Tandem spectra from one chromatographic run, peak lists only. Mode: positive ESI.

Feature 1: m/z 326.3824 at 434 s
BEGIN PEAKS
[107.083]=22.5
[131.005]=22.5
[137.102]=46.4
[141.076]=20.7
[158.191]=18.5
[158.926]=19.4
[158.968]=18.0
[163.032]=28.4
[166.083]=22.1
[181.121]=18.5
[184.123]=23.9
[184.202]=36.5
[184.961]=20.3
[186.121]=18.9
[186.222]=100.0
[187.218]=68.5
[193.088]=19.4
[229.160]=20.7
[230.183]=20.7
[258.898]=19.4
[310.358]=22.1
[323.191]=20.7
END PEAKS

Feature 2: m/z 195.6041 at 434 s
BEGIN PEAKS
[93.074]=42.3
[98.975]=47.4
[119.088]=39.2
[123.076]=44.3
[129.954]=42.3
[131.084]=30.9
[136.055]=40.2
[136.995]=47.4
[138.954]=37.1
[141.038]=35.1
[143.042]=47.4
[145.075]=43.3
[147.076]=45.4
[156.080]=57.7
[156.963]=100.0
[159.034]=48.5
[172.095]=52.6
[173.125]=42.3
[174.965]=43.3
[174.997]=87.6
[177.075]=46.4
[184.028]=48.5
END PEAKS

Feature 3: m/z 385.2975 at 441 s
BEGIN PEAKS
[105.070]=53.0
[109.062]=100.0
[109.103]=49.4
[110.069]=53.0
[118.058]=72.3
[121.096]=43.4
[149.141]=65.0
[163.145]=51.8
[177.086]=49.4
[177.165]=53.0
[184.112]=57.8
[195.098]=44.6
[241.037]=56.6
[253.140]=51.8
[285.101]=48.2
[318.898]=54.2
[329.068]=59.0
[329.230]=43.4
[332.343]=51.8
[344.344]=47.0
[347.219]=53.0
[356.906]=43.4
END PEAKS

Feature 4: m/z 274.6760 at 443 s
BEGIN PEAKS
[76.884]=32.9
[95.085]=29.9
[104.109]=100.0
[118.921]=48.8
[136.925]=42.7
[154.940]=28.7
[162.949]=96.3
[165.094]=34.8
[166.067]=28.7
[167.046]=29.9
[180.965]=29.3
[184.073]=80.5
[186.075]=34.8
[192.955]=62.2
[198.972]=39.6
[210.972]=57.9
[216.936]=34.2
[229.979]=31.1
[234.957]=39.0
[236.975]=30.5
[240.015]=29.3
[254.999]=46.3
END PEAKS

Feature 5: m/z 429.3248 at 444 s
BEGIN PEAKS
[113.073]=80.7
[119.090]=73.7
[123.075]=75.5
[136.934]=70.2
[149.130]=66.7
[161.961]=70.2
[162.953]=73.7
[184.071]=82.5
[184.096]=71.9
[234.070]=87.7
[237.125]=77.2
[243.273]=89.5
[278.091]=100.0
[296.319]=66.7
[332.238]=80.7
[333.007]=89.5
[340.362]=73.7
[369.323]=77.2
[387.221]=75.5
[410.391]=71.9
[410.443]=75.5
[427.339]=68.5
END PEAKS

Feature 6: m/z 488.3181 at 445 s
BEGIN PEAKS
[99.042]=36.0
[104.109]=44.6
[110.977]=32.0
[111.120]=47.7
[176.992]=46.9
[179.038]=32.8
[210.971]=34.4
[221.083]=33.6
[237.165]=44.6
[243.139]=34.4
[295.323]=39.9
[315.268]=32.8
[320.187]=33.6
[320.338]=39.9
[331.255]=39.9
[334.167]=37.5
[417.339]=34.4
[427.158]=32.8
[429.275]=32.8
[443.331]=34.4
[445.266]=89.1
[446.266]=100.0
END PEAKS

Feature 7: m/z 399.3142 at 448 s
BEGIN PEAKS
[104.109]=18.4
[109.063]=19.3
[114.093]=19.7
[119.053]=21.5
[133.104]=21.5
[137.130]=19.3
[139.071]=22.0
[143.002]=18.4
[179.136]=22.0
[184.075]=23.3
[192.956]=23.3
[195.062]=20.6
[222.025]=18.8
[252.027]=18.8
[254.278]=19.3
[259.058]=19.3
[288.915]=25.6
[305.169]=20.2
[311.299]=26.0
[357.218]=18.4
[397.296]=19.3
[399.309]=100.0
END PEAKS

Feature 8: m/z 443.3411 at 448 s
BEGIN PEAKS
[97.962]=6.5
[116.081]=6.7
[123.098]=5.9
[127.073]=5.6
[139.102]=5.9
[161.093]=7.5
[271.204]=6.7
[279.161]=6.1
[299.173]=6.7
[302.830]=6.7
[322.126]=6.9
[331.024]=6.5
[351.203]=6.9
[361.194]=6.2
[387.962]=5.9
[390.254]=5.9
[413.141]=7.8
[415.089]=6.2
[428.286]=5.9
[437.225]=5.9
[438.108]=5.9
[443.335]=100.0
END PEAKS

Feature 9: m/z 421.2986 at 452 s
BEGIN PEAKS
[110.104]=37.9
[123.082]=44.8
[123.117]=38.8
[139.031]=37.9
[152.105]=43.1
[179.067]=37.9
[181.169]=41.4
[190.123]=40.5
[208.144]=40.5
[210.122]=44.8
[216.903]=42.2
[250.142]=100.0
[251.152]=37.9
[261.074]=51.7
[302.051]=50.0
[316.064]=40.5
[351.098]=38.8
[355.272]=41.4
[403.286]=56.1
[404.313]=48.3
[419.274]=57.8
[419.315]=56.1
END PEAKS

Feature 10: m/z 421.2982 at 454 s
BEGIN PEAKS
[121.105]=29.4
[125.080]=24.7
[136.125]=27.6
[148.087]=27.1
[149.021]=53.5
[193.076]=26.5
[233.133]=26.5
[250.144]=78.8
[251.141]=30.0
[261.157]=25.3
[279.161]=25.9
[310.168]=50.0
[313.130]=30.6
[332.205]=27.1
[333.066]=26.5
[375.298]=30.6
[385.272]=31.2
[403.283]=100.0
[404.305]=30.0
[405.302]=27.1
[419.274]=48.2
[419.299]=38.2
END PEAKS

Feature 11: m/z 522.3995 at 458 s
BEGIN PEAKS
[79.095]=24.3
[104.106]=100.0
[107.089]=32.4
[113.096]=26.6
[115.080]=27.2
[124.999]=53.8
[168.089]=27.2
[180.987]=25.4
[181.025]=27.2
[184.074]=96.5
[185.072]=27.2
[226.882]=25.4
[240.104]=79.2
[241.080]=25.4
[252.887]=28.9
[317.204]=26.6
[342.245]=28.3
[382.816]=27.8
[402.678]=28.3
[406.257]=24.9
[461.329]=25.4
[520.391]=24.9
END PEAKS

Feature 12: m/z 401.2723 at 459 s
BEGIN PEAKS
[114.015]=35.4
[123.042]=68.1
[136.929]=34.5
[153.124]=38.8
[159.034]=35.4
[175.147]=36.2
[185.134]=36.2
[226.104]=35.4
[229.076]=38.8
[247.942]=34.5
[248.181]=35.4
[250.113]=40.5
[251.127]=43.1
[279.091]=41.4
[291.159]=37.1
[303.173]=37.1
[317.176]=37.9
[331.223]=35.4
[341.002]=34.5
[362.319]=35.4
[399.309]=100.0
[401.266]=41.4
END PEAKS

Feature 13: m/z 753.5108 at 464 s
BEGIN PEAKS
[184.080]=8.9
[191.096]=8.1
[259.132]=7.7
[313.169]=11.3
[327.654]=9.1
[346.978]=7.9
[387.239]=7.9
[388.245]=100.0
[388.296]=8.1
[389.250]=41.3
[389.296]=8.2
[391.210]=8.1
[391.257]=8.4
[392.323]=14.1
[405.234]=7.7
[412.183]=7.7
[474.279]=8.4
[483.043]=9.4
[546.313]=9.4
[683.360]=7.7
[710.349]=8.6
[721.452]=8.2
END PEAKS

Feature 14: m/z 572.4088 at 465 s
BEGIN PEAKS
[107.987]=40.6
[122.062]=37.5
[135.119]=45.3
[147.139]=39.8
[151.152]=37.5
[157.103]=86.7
[166.129]=43.8
[186.124]=100.0
[215.142]=40.6
[244.161]=45.3
[277.155]=39.8
[286.326]=35.2
[291.230]=48.4
[295.169]=43.8
[323.208]=35.9
[327.182]=39.1
[377.186]=36.7
[389.324]=39.8
[447.296]=81.2
[513.325]=55.5
[547.434]=35.2
[569.306]=35.9
END PEAKS

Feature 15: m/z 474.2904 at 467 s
BEGIN PEAKS
[121.081]=13.8
[139.998]=14.2
[147.117]=19.7
[174.133]=38.1
[202.123]=100.0
[203.128]=17.0
[219.146]=13.5
[220.135]=22.9
[238.147]=41.5
[238.179]=13.3
[242.115]=18.2
[302.138]=45.2
[317.183]=16.7
[335.198]=16.0
[354.238]=16.7
[357.403]=16.5
[362.155]=46.9
[363.158]=16.7
[373.327]=14.2
[414.261]=42.0
[459.348]=14.7
[471.361]=18.2
END PEAKS

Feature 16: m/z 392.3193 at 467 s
BEGIN PEAKS
[149.022]=38.1
[150.092]=46.8
[151.035]=37.3
[165.087]=35.7
[167.072]=46.0
[173.033]=33.3
[175.119]=34.9
[195.012]=33.3
[218.113]=31.0
[241.114]=43.7
[242.142]=43.7
[245.037]=38.1
[248.162]=34.9
[262.179]=100.0
[263.178]=34.9
[273.168]=36.5
[280.860]=36.5
[289.142]=50.0
[317.187]=31.0
[333.201]=31.7
[347.175]=32.5
[389.252]=34.9
END PEAKS

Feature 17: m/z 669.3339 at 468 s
BEGIN PEAKS
[139.071]=25.3
[220.947]=30.7
[223.106]=36.1
[229.794]=25.3
[267.126]=23.5
[291.107]=26.5
[323.208]=42.8
[374.306]=25.3
[388.343]=24.1
[400.760]=27.7
[414.259]=25.3
[438.917]=28.9
[491.126]=24.7
[506.851]=31.3
[513.360]=25.9
[535.031]=25.9
[593.301]=23.5
[610.341]=24.1
[613.363]=23.5
[667.388]=24.7
[667.448]=44.6
[669.343]=100.0
END PEAKS

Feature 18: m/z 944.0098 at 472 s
BEGIN PEAKS
[217.928]=80.8
[223.153]=75.0
[293.115]=78.9
[309.202]=76.9
[310.203]=80.8
[315.113]=73.1
[315.222]=80.8
[317.119]=75.0
[317.186]=76.9
[318.219]=75.0
[403.273]=100.0
[503.227]=73.1
[522.590]=78.9
[546.369]=75.0
[594.323]=78.9
[595.265]=75.0
[624.951]=75.0
[711.739]=88.4
[715.445]=90.4
[720.789]=88.4
[912.568]=73.1
[941.589]=73.1
END PEAKS

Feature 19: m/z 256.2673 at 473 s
BEGIN PEAKS
[91.055]=29.2
[99.046]=24.8
[102.092]=100.0
[110.031]=43.1
[127.004]=27.7
[130.066]=27.7
[133.102]=35.8
[135.074]=27.7
[140.922]=33.6
[144.139]=36.5
[149.096]=32.1
[155.001]=29.2
[177.057]=24.8
[179.798]=27.0
[181.086]=28.5
[185.129]=25.5
[190.901]=32.1
[191.184]=40.1
[197.116]=26.3
[198.917]=27.7
[234.942]=24.1
[249.867]=38.7
END PEAKS

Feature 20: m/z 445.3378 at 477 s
BEGIN PEAKS
[98.971]=80.7
[133.102]=71.9
[163.019]=73.7
[164.919]=75.4
[171.104]=73.7
[174.124]=70.2
[177.107]=82.4
[189.128]=70.2
[214.072]=73.7
[223.076]=85.9
[235.137]=71.9
[297.002]=77.2
[301.170]=84.2
[316.078]=84.2
[333.157]=66.7
[340.157]=70.2
[367.222]=71.9
[387.242]=73.7
[389.233]=100.0
[403.213]=75.4
[419.203]=82.4
[443.281]=80.7
END PEAKS

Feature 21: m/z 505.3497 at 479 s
BEGIN PEAKS
[109.101]=42.7
[162.984]=51.5
[163.067]=47.6
[163.151]=45.6
[169.022]=40.8
[189.172]=42.7
[189.986]=40.8
[275.135]=40.8
[287.091]=43.7
[287.138]=42.7
[300.152]=41.8
[300.901]=43.7
[333.095]=42.7
[333.237]=56.3
[351.113]=56.3
[363.202]=41.8
[373.209]=49.5
[449.302]=40.8
[487.273]=45.6
[489.298]=74.8
[503.333]=100.0
[503.377]=41.8
END PEAKS

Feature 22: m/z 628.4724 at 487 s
BEGIN PEAKS
[119.091]=35.0
[121.099]=40.4
[149.099]=31.0
[181.125]=42.8
[186.123]=57.1
[187.149]=33.5
[215.144]=36.9
[222.087]=30.1
[233.175]=34.0
[251.195]=29.6
[305.251]=74.4
[311.200]=30.1
[317.077]=36.0
[325.182]=36.9
[327.219]=100.0
[339.170]=42.8
[343.197]=46.8
[344.199]=40.4
[349.214]=38.9
[402.227]=35.0
[553.330]=40.9
[554.347]=36.0
END PEAKS

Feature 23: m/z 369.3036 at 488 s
BEGIN PEAKS
[95.082]=28.8
[105.068]=27.6
[121.101]=57.7
[123.116]=42.3
[135.119]=49.1
[149.011]=25.8
[169.159]=28.2
[172.115]=28.8
[177.133]=27.6
[189.038]=25.8
[191.143]=36.2
[260.135]=36.2
[265.083]=28.2
[267.708]=26.4
[270.130]=23.9
[289.155]=28.8
[304.186]=29.4
[327.207]=30.1
[346.231]=26.4
[347.241]=24.5
[349.160]=24.5
[369.299]=100.0
END PEAKS

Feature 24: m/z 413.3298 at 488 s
BEGIN PEAKS
[47.953]=35.7
[68.046]=39.7
[109.100]=34.1
[111.042]=34.9
[112.997]=52.4
[123.122]=34.1
[140.042]=38.9
[153.052]=100.0
[155.109]=43.6
[171.069]=32.5
[181.110]=40.5
[199.144]=31.7
[203.110]=31.7
[206.045]=41.3
[209.021]=39.7
[213.043]=36.5
[218.875]=33.3
[223.129]=46.8
[295.077]=35.7
[304.238]=31.7
[317.133]=33.3
[411.258]=42.8
END PEAKS

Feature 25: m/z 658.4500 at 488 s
BEGIN PEAKS
[107.049]=6.5
[123.124]=6.8
[149.060]=12.6
[163.112]=7.9
[219.174]=11.7
[267.123]=85.3
[268.126]=19.9
[277.106]=5.8
[286.147]=5.9
[323.184]=100.0
[324.188]=20.2
[325.187]=13.0
[356.673]=6.2
[379.235]=7.2
[415.175]=40.7
[416.182]=22.9
[421.252]=6.6
[433.186]=16.5
[434.185]=8.1
[471.239]=29.8
[473.248]=6.0
[527.298]=25.9
END PEAKS

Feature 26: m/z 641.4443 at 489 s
BEGIN PEAKS
[115.073]=67.6
[157.105]=62.0
[169.107]=70.4
[175.129]=70.4
[177.110]=74.7
[186.127]=91.5
[202.146]=62.0
[215.141]=64.8
[244.158]=84.5
[250.043]=71.8
[273.187]=62.0
[310.221]=62.0
[325.183]=83.1
[344.173]=81.7
[363.251]=64.8
[376.282]=73.2
[404.905]=84.5
[502.369]=70.4
[509.303]=80.3
[516.258]=62.0
[559.538]=62.0
[639.417]=100.0
END PEAKS

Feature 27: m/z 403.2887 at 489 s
BEGIN PEAKS
[64.977]=41.2
[107.086]=39.0
[135.084]=33.1
[142.956]=30.9
[153.056]=100.0
[153.141]=33.1
[154.062]=60.3
[161.134]=35.3
[171.135]=32.3
[172.157]=31.6
[173.036]=36.0
[186.064]=38.2
[191.184]=35.3
[194.206]=32.3
[203.022]=31.6
[217.173]=32.3
[220.181]=51.5
[274.168]=36.0
[303.225]=31.6
[337.088]=33.8
[337.204]=61.8
[351.172]=33.8
END PEAKS

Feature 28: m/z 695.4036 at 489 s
BEGIN PEAKS
[133.090]=59.4
[137.097]=60.9
[159.136]=56.5
[165.160]=71.0
[303.156]=66.6
[319.132]=72.4
[341.149]=72.4
[348.700]=63.8
[352.210]=78.2
[376.317]=87.0
[403.319]=58.0
[414.266]=76.8
[421.259]=97.1
[423.198]=60.9
[424.337]=60.9
[463.370]=71.0
[501.224]=63.8
[634.395]=65.2
[667.423]=66.6
[693.354]=78.2
[693.435]=100.0
[693.857]=63.8
END PEAKS

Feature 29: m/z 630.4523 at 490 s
BEGIN PEAKS
[117.090]=83.2
[175.132]=100.0
[186.125]=93.8
[215.144]=86.7
[273.185]=81.4
[288.922]=43.4
[292.215]=47.8
[294.175]=45.1
[299.307]=46.0
[302.221]=44.2
[323.703]=44.2
[325.122]=45.1
[375.229]=64.6
[389.243]=67.2
[389.276]=53.1
[401.325]=44.2
[421.257]=82.3
[447.290]=68.2
[498.465]=50.4
[505.340]=71.7
[567.380]=44.2
[627.394]=44.2
END PEAKS

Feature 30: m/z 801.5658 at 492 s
BEGIN PEAKS
[195.073]=4.6
[212.161]=4.6
[223.100]=4.0
[227.132]=4.2
[235.134]=4.1
[309.135]=6.6
[403.279]=12.0
[404.280]=7.7
[413.260]=4.1
[421.257]=100.0
[422.264]=26.2
[422.345]=5.2
[423.263]=10.3
[431.324]=4.1
[447.348]=4.4
[449.348]=6.2
[450.285]=4.2
[511.305]=5.3
[553.206]=4.5
[610.340]=4.4
[629.397]=4.9
[643.345]=4.2
END PEAKS

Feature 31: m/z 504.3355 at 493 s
BEGIN PEAKS
[104.115]=23.8
[151.076]=25.7
[162.977]=35.6
[166.090]=24.3
[179.075]=26.7
[197.083]=48.0
[236.131]=57.9
[276.123]=30.7
[294.281]=25.7
[340.194]=26.7
[352.244]=24.3
[365.025]=25.7
[370.219]=31.2
[373.312]=41.6
[392.209]=29.7
[416.348]=24.8
[429.262]=25.7
[444.302]=38.1
[487.256]=37.1
[502.313]=44.6
[502.354]=46.0
[504.331]=100.0
END PEAKS

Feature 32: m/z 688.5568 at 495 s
BEGIN PEAKS
[166.090]=7.4
[175.115]=7.4
[229.968]=9.2
[260.968]=7.5
[262.004]=7.2
[300.897]=9.5
[324.122]=7.1
[335.218]=11.4
[345.793]=7.4
[374.312]=7.2
[375.239]=7.4
[375.333]=8.6
[376.319]=100.0
[377.320]=46.8
[380.355]=9.7
[401.229]=7.8
[421.255]=7.1
[445.769]=9.2
[607.436]=11.7
[621.386]=7.4
[629.414]=10.1
[686.553]=7.5
END PEAKS

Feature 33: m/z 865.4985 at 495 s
BEGIN PEAKS
[171.106]=16.9
[225.144]=13.7
[226.954]=21.5
[256.202]=12.7
[263.120]=13.0
[281.757]=14.3
[303.239]=13.0
[333.287]=13.7
[357.911]=13.4
[362.932]=13.0
[403.269]=13.0
[414.878]=15.3
[421.243]=13.4
[443.138]=13.0
[465.274]=13.0
[481.216]=13.0
[553.255]=100.0
[554.259]=45.6
[555.246]=17.3
[555.276]=33.5
[586.305]=13.0
[659.718]=17.9
END PEAKS

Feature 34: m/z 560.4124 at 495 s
BEGIN PEAKS
[83.865]=28.8
[123.117]=28.1
[155.068]=32.2
[203.068]=30.8
[225.257]=29.4
[240.981]=31.5
[247.132]=29.4
[249.114]=28.8
[249.180]=30.8
[251.133]=34.9
[269.152]=32.9
[299.814]=35.6
[307.147]=28.8
[321.212]=30.8
[331.274]=32.9
[335.201]=30.8
[356.940]=30.8
[496.281]=30.8
[501.329]=100.0
[501.390]=32.2
[502.333]=42.5
[558.386]=34.9
END PEAKS

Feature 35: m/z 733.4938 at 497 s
BEGIN PEAKS
[159.114]=12.8
[255.111]=11.6
[264.193]=12.2
[288.921]=12.5
[303.159]=13.1
[335.220]=13.7
[394.837]=13.1
[418.293]=100.0
[419.240]=11.9
[419.300]=24.7
[421.162]=12.2
[421.259]=42.2
[421.746]=14.5
[422.267]=16.6
[423.272]=17.2
[447.308]=11.9
[449.745]=13.4
[497.266]=13.4
[541.347]=11.9
[619.539]=12.2
[629.772]=16.6
[652.713]=14.2
END PEAKS

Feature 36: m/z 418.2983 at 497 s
BEGIN PEAKS
[125.055]=59.2
[131.947]=63.2
[135.082]=59.2
[150.082]=56.6
[155.110]=63.2
[171.065]=57.9
[195.065]=57.9
[206.972]=57.9
[223.106]=57.9
[249.108]=59.2
[257.070]=65.8
[261.103]=64.5
[261.158]=59.2
[293.190]=60.5
[306.164]=61.9
[307.186]=88.2
[307.263]=59.2
[309.134]=72.4
[331.216]=59.2
[356.147]=67.1
[367.860]=64.5
[416.285]=100.0
END PEAKS

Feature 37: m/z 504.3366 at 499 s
BEGIN PEAKS
[162.979]=19.8
[163.112]=20.0
[165.092]=15.7
[197.084]=17.8
[219.003]=17.8
[234.115]=26.9
[236.128]=65.1
[252.127]=19.4
[254.136]=31.6
[255.140]=24.6
[332.183]=43.7
[333.209]=16.9
[390.191]=16.9
[392.202]=40.3
[393.207]=15.5
[442.289]=23.0
[444.308]=100.0
[445.315]=28.2
[446.299]=16.6
[447.277]=17.1
[489.291]=16.2
[502.316]=33.0
END PEAKS

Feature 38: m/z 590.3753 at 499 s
BEGIN PEAKS
[109.071]=22.6
[157.000]=20.8
[179.113]=24.3
[189.134]=20.8
[202.121]=23.4
[235.133]=30.5
[262.143]=28.8
[263.153]=20.3
[280.153]=44.2
[302.145]=20.3
[423.227]=20.8
[457.383]=20.8
[475.353]=27.9
[478.236]=21.7
[528.336]=37.2
[530.348]=57.5
[531.366]=27.9
[532.264]=22.1
[532.359]=22.1
[588.232]=27.4
[588.343]=34.5
[590.369]=100.0
END PEAKS

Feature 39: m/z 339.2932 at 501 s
BEGIN PEAKS
[107.044]=61.7
[107.083]=66.7
[113.058]=51.7
[113.094]=66.7
[115.039]=100.0
[117.072]=91.7
[121.104]=68.3
[137.127]=78.3
[155.068]=55.0
[183.058]=50.0
[193.054]=58.3
[223.067]=60.0
[231.126]=73.3
[240.061]=40.0
[247.097]=18.3
[295.204]=60.0
[309.055]=58.3
[312.349]=46.7
[329.256]=65.0
[333.193]=55.0
END PEAKS

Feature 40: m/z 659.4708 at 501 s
BEGIN PEAKS
[157.104]=61.4
[175.132]=81.8
[186.123]=67.0
[206.142]=30.7
[215.143]=100.0
[233.181]=27.8
[244.168]=31.8
[261.151]=29.0
[264.170]=27.8
[267.158]=29.0
[273.181]=30.1
[339.288]=33.5
[344.222]=27.8
[351.229]=91.5
[377.248]=30.1
[382.263]=29.0
[497.293]=28.4
[559.605]=30.7
[564.369]=29.0
[657.344]=36.4
[657.435]=54.5
[657.467]=43.8
END PEAKS

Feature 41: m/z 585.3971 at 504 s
BEGIN PEAKS
[109.096]=21.6
[153.057]=21.1
[198.095]=24.9
[236.133]=22.5
[251.092]=22.1
[256.097]=24.9
[281.136]=21.1
[330.227]=23.5
[386.755]=24.4
[415.308]=23.9
[421.253]=100.0
[422.256]=54.4
[445.000]=26.8
[510.308]=23.9
[517.325]=28.6
[517.370]=23.0
[523.359]=30.5
[524.384]=22.5
[529.235]=25.3
[529.345]=23.9
[560.857]=26.3
[583.390]=31.0
END PEAKS

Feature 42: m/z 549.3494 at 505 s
BEGIN PEAKS
[113.060]=37.6
[118.129]=42.9
[155.070]=35.3
[211.130]=36.8
[217.123]=100.0
[234.143]=33.8
[240.135]=37.6
[276.160]=93.3
[293.172]=60.1
[322.161]=36.1
[337.185]=36.1
[377.190]=78.2
[378.223]=66.2
[379.231]=35.3
[396.919]=42.1
[419.174]=35.3
[437.216]=34.6
[449.356]=39.9
[469.409]=39.1
[489.317]=48.9
[547.360]=87.2
[547.793]=38.3
END PEAKS

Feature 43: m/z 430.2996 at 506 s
BEGIN PEAKS
[112.078]=39.5
[114.032]=33.6
[124.089]=35.3
[138.141]=40.4
[158.958]=34.5
[163.105]=36.1
[191.110]=41.2
[196.092]=37.8
[201.044]=44.6
[206.133]=35.3
[233.179]=37.0
[248.127]=33.6
[262.104]=35.3
[296.155]=34.5
[318.174]=100.0
[339.288]=34.5
[341.255]=50.4
[373.300]=36.1
[374.239]=42.0
[375.321]=37.8
[387.179]=35.3
[427.348]=73.1
END PEAKS

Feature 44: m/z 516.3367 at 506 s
BEGIN PEAKS
[139.083]=14.7
[149.058]=15.8
[175.108]=19.9
[202.122]=19.4
[220.131]=29.1
[230.114]=23.3
[247.141]=14.4
[248.128]=100.0
[249.131]=15.0
[250.147]=16.6
[261.102]=23.0
[266.139]=87.8
[267.136]=31.0
[289.693]=14.7
[344.182]=31.6
[345.184]=44.9
[400.245]=18.6
[404.207]=56.0
[406.242]=15.8
[456.306]=71.7
[459.347]=18.3
[492.171]=15.0
END PEAKS

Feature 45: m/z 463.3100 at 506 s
BEGIN PEAKS
[93.064]=54.5
[105.070]=62.5
[123.040]=56.8
[140.998]=86.4
[168.958]=62.5
[181.033]=64.8
[221.044]=90.9
[242.110]=58.0
[261.145]=52.3
[279.134]=54.5
[298.169]=52.3
[302.200]=53.4
[335.234]=59.1
[344.687]=58.0
[345.212]=55.7
[345.297]=52.3
[351.185]=51.1
[363.160]=58.0
[444.352]=59.1
[460.478]=52.3
[461.219]=88.7
[461.276]=100.0
END PEAKS

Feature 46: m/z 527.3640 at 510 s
BEGIN PEAKS
[105.078]=11.3
[151.075]=27.4
[155.127]=10.9
[161.059]=36.9
[162.060]=18.3
[179.070]=61.8
[189.055]=14.3
[193.077]=12.7
[195.034]=11.1
[207.065]=61.1
[225.077]=100.0
[226.079]=28.1
[264.145]=10.4
[377.252]=15.4
[433.235]=10.9
[443.210]=12.7
[471.270]=11.8
[483.406]=10.9
[524.335]=14.3
[524.481]=10.6
[525.294]=13.4
[525.349]=11.5
END PEAKS

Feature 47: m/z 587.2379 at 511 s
BEGIN PEAKS
[224.189]=15.3
[263.126]=24.4
[265.174]=15.8
[287.219]=15.6
[307.147]=15.3
[309.129]=18.0
[317.186]=25.3
[335.194]=19.2
[421.256]=100.0
[422.260]=45.8
[445.870]=16.1
[458.367]=16.1
[481.210]=15.6
[483.217]=36.4
[516.328]=19.2
[517.346]=23.0
[526.374]=24.7
[527.198]=17.2
[543.235]=23.3
[544.242]=20.0
[585.294]=19.7
[585.394]=48.0
END PEAKS

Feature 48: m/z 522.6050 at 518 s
BEGIN PEAKS
[135.079]=32.3
[137.125]=33.1
[139.116]=50.4
[147.113]=36.2
[190.123]=44.9
[198.973]=37.0
[205.089]=46.5
[237.137]=33.1
[264.127]=100.0
[309.125]=38.6
[329.284]=37.8
[373.219]=37.0
[421.223]=41.7
[451.257]=44.1
[453.327]=68.5
[455.316]=34.6
[487.368]=33.1
[509.263]=36.2
[519.408]=35.4
[520.331]=52.8
[520.363]=52.8
[520.404]=57.5
END PEAKS

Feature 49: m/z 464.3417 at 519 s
BEGIN PEAKS
[105.031]=15.5
[116.913]=13.5
[141.000]=14.3
[157.104]=13.8
[177.110]=14.0
[180.108]=16.0
[182.122]=13.5
[190.122]=26.4
[191.106]=28.7
[192.107]=14.0
[202.101]=15.8
[209.114]=14.3
[214.066]=16.9
[232.134]=27.8
[234.140]=16.3
[250.143]=100.0
[260.135]=15.2
[309.170]=15.2
[407.260]=14.9
[408.208]=15.8
[461.371]=17.2
[462.364]=20.9
END PEAKS

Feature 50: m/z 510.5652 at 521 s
BEGIN PEAKS
[104.114]=19.2
[182.149]=15.7
[184.075]=16.7
[211.063]=15.7
[235.156]=17.4
[238.258]=15.0
[245.127]=17.8
[247.159]=15.7
[254.280]=26.8
[255.292]=16.7
[259.090]=15.0
[283.149]=17.1
[295.087]=15.0
[307.053]=15.7
[315.088]=16.0
[405.270]=15.0
[453.255]=17.1
[507.303]=17.1
[507.323]=15.0
[508.326]=16.0
[508.547]=21.3
[510.558]=100.0
END PEAKS

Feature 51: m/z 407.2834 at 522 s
BEGIN PEAKS
[111.038]=24.5
[137.060]=23.0
[138.138]=21.4
[148.090]=29.1
[151.040]=23.0
[157.000]=25.5
[177.157]=23.0
[183.034]=25.5
[186.224]=23.0
[209.156]=21.9
[218.195]=24.5
[219.137]=30.1
[224.905]=23.0
[226.954]=22.4
[252.223]=23.0
[260.171]=23.0
[264.190]=24.0
[295.156]=100.0
[306.091]=23.5
[318.229]=22.4
[337.011]=27.5
[363.209]=33.7
END PEAKS

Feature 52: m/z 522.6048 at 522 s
BEGIN PEAKS
[124.082]=36.3
[147.115]=36.3
[163.080]=39.5
[167.146]=34.7
[173.127]=34.7
[174.056]=37.1
[175.152]=35.5
[179.171]=39.5
[185.132]=33.9
[225.108]=34.7
[264.193]=37.1
[270.315]=49.2
[293.132]=37.9
[301.135]=33.9
[306.311]=42.7
[375.318]=39.5
[481.248]=100.0
[482.255]=44.4
[499.390]=36.3
[520.346]=37.9
[520.395]=50.0
[520.622]=40.3
END PEAKS

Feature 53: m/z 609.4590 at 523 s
BEGIN PEAKS
[93.070]=53.3
[107.083]=41.2
[121.101]=66.5
[129.052]=38.5
[159.118]=39.0
[161.142]=31.9
[163.151]=33.0
[171.116]=36.3
[173.133]=47.8
[175.148]=70.9
[218.157]=29.7
[237.146]=30.8
[243.218]=32.4
[257.187]=50.0
[291.114]=34.1
[297.207]=100.0
[301.192]=29.1
[335.260]=65.4
[337.268]=39.0
[339.280]=50.5
[365.287]=33.5
[508.436]=30.2
END PEAKS

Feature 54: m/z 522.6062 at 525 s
BEGIN PEAKS
[112.076]=74.5
[119.079]=79.7
[122.038]=89.8
[126.030]=76.2
[155.986]=76.2
[165.094]=78.0
[198.087]=79.7
[198.115]=79.7
[213.133]=79.7
[224.109]=76.2
[267.132]=96.6
[337.091]=89.8
[385.179]=74.5
[391.281]=86.4
[407.286]=86.4
[424.333]=83.0
[446.345]=74.5
[481.253]=83.0
[506.137]=79.7
[519.303]=100.0
[519.386]=81.4
[520.331]=78.0
END PEAKS

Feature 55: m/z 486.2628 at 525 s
BEGIN PEAKS
[145.058]=66.2
[151.106]=64.7
[181.084]=60.3
[187.086]=61.8
[223.207]=79.4
[249.223]=64.7
[252.166]=63.2
[276.940]=63.2
[284.923]=75.0
[286.312]=60.3
[305.176]=60.3
[313.151]=64.7
[314.149]=69.1
[347.664]=82.4
[349.168]=91.2
[358.664]=75.0
[358.879]=66.2
[371.161]=63.2
[373.308]=61.8
[377.105]=64.7
[389.292]=100.0
[483.369]=70.6
END PEAKS

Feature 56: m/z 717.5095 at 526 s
BEGIN PEAKS
[115.074]=52.7
[117.090]=90.2
[118.095]=42.8
[157.103]=71.4
[159.141]=52.7
[175.131]=55.4
[178.120]=82.1
[186.125]=100.0
[207.782]=56.2
[233.176]=42.8
[237.907]=53.6
[273.189]=45.5
[274.185]=46.4
[302.169]=51.8
[417.306]=47.3
[430.166]=57.1
[450.053]=42.8
[536.255]=49.1
[649.401]=46.4
[677.394]=52.7
[714.433]=47.3
[715.444]=92.9
END PEAKS

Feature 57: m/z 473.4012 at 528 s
BEGIN PEAKS
[172.133]=45.2
[185.045]=40.4
[204.086]=43.3
[215.130]=45.2
[224.064]=50.0
[230.089]=41.4
[247.967]=45.2
[249.075]=39.4
[259.173]=41.4
[263.048]=56.7
[287.205]=46.1
[305.093]=57.7
[306.096]=62.5
[311.206]=40.4
[336.258]=39.4
[361.155]=100.0
[362.168]=63.5
[367.264]=48.1
[417.212]=40.4
[441.267]=40.4
[471.349]=74.1
[471.392]=45.2
END PEAKS

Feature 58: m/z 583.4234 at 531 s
BEGIN PEAKS
[121.102]=42.3
[145.100]=43.8
[161.139]=39.4
[163.072]=41.6
[173.104]=38.7
[179.082]=38.0
[184.125]=46.7
[185.140]=38.0
[193.087]=45.3
[194.108]=39.4
[209.133]=77.4
[221.150]=100.0
[239.177]=59.1
[247.160]=43.8
[260.160]=60.6
[270.211]=40.1
[275.176]=81.0
[283.207]=46.7
[287.206]=44.5
[349.251]=41.6
[361.243]=41.6
[519.020]=38.7
END PEAKS

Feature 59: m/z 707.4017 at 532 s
BEGIN PEAKS
[144.075]=93.6
[175.147]=82.3
[225.156]=83.9
[267.828]=85.5
[360.211]=72.6
[362.273]=83.9
[375.325]=70.9
[391.224]=72.6
[392.262]=91.9
[401.301]=70.9
[403.317]=74.2
[407.240]=72.6
[412.272]=85.5
[418.242]=75.8
[425.276]=80.7
[436.281]=72.6
[591.468]=83.9
[619.499]=72.6
[667.434]=74.2
[686.505]=80.7
[705.405]=96.8
[705.525]=100.0
END PEAKS

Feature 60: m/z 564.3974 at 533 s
BEGIN PEAKS
[99.046]=32.8
[105.113]=26.4
[155.115]=26.4
[157.099]=28.1
[158.972]=28.1
[208.943]=27.0
[226.952]=56.9
[233.240]=30.5
[235.070]=31.6
[243.062]=30.5
[245.116]=28.7
[306.924]=27.6
[345.264]=31.6
[371.031]=28.1
[392.234]=44.3
[452.262]=78.2
[482.384]=55.8
[504.360]=100.0
[505.362]=40.2
[559.445]=31.0
[561.369]=35.6
[562.445]=30.5
END PEAKS

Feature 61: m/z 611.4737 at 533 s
BEGIN PEAKS
[86.908]=62.7
[149.138]=74.7
[163.105]=62.7
[182.089]=68.0
[205.095]=72.0
[211.084]=82.7
[233.081]=88.0
[251.133]=69.3
[251.200]=65.3
[263.168]=65.3
[271.155]=64.0
[277.176]=89.3
[308.149]=69.3
[311.274]=74.7
[319.712]=68.0
[333.239]=100.0
[387.268]=65.3
[393.276]=69.3
[454.892]=65.3
[554.423]=76.0
[597.457]=90.6
[609.353]=100.0
END PEAKS

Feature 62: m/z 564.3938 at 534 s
BEGIN PEAKS
[109.096]=24.5
[197.082]=24.5
[207.063]=24.0
[217.117]=24.0
[217.156]=27.4
[226.949]=73.1
[229.112]=26.9
[245.083]=24.0
[258.143]=24.0
[267.220]=25.0
[307.199]=26.9
[354.144]=24.0
[370.262]=30.3
[435.238]=24.5
[474.386]=24.5
[482.375]=34.6
[483.372]=37.0
[504.365]=76.0
[505.372]=32.2
[561.383]=31.2
[561.449]=41.8
[564.386]=100.0
END PEAKS

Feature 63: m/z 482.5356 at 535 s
BEGIN PEAKS
[104.109]=80.0
[111.116]=54.0
[122.102]=44.0
[184.073]=43.0
[185.132]=49.0
[199.009]=43.0
[207.077]=49.0
[212.242]=45.0
[226.255]=69.0
[240.274]=50.0
[249.113]=43.0
[254.288]=99.0
[258.281]=75.0
[282.315]=65.0
[295.152]=47.0
[310.337]=42.0
[314.943]=45.0
[315.113]=46.0
[370.264]=44.0
[398.293]=47.0
[464.522]=100.0
[480.522]=72.0
END PEAKS

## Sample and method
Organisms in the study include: Acropora, Porites
Mass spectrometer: maXis
Preparation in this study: Tissue discs extracted in 70% methanol/30% water; Bruker maXis qTOF, water-acetonitrile gradient with 0.1% formic acid, 0.5 ml/min, positive mode data-dependent MS/MS.
Run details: setting: Starbuck island; extract: 70% methanol; material: coral or algae tissue disc; method: maXis qTOF positive mode; transect sample: B
Project: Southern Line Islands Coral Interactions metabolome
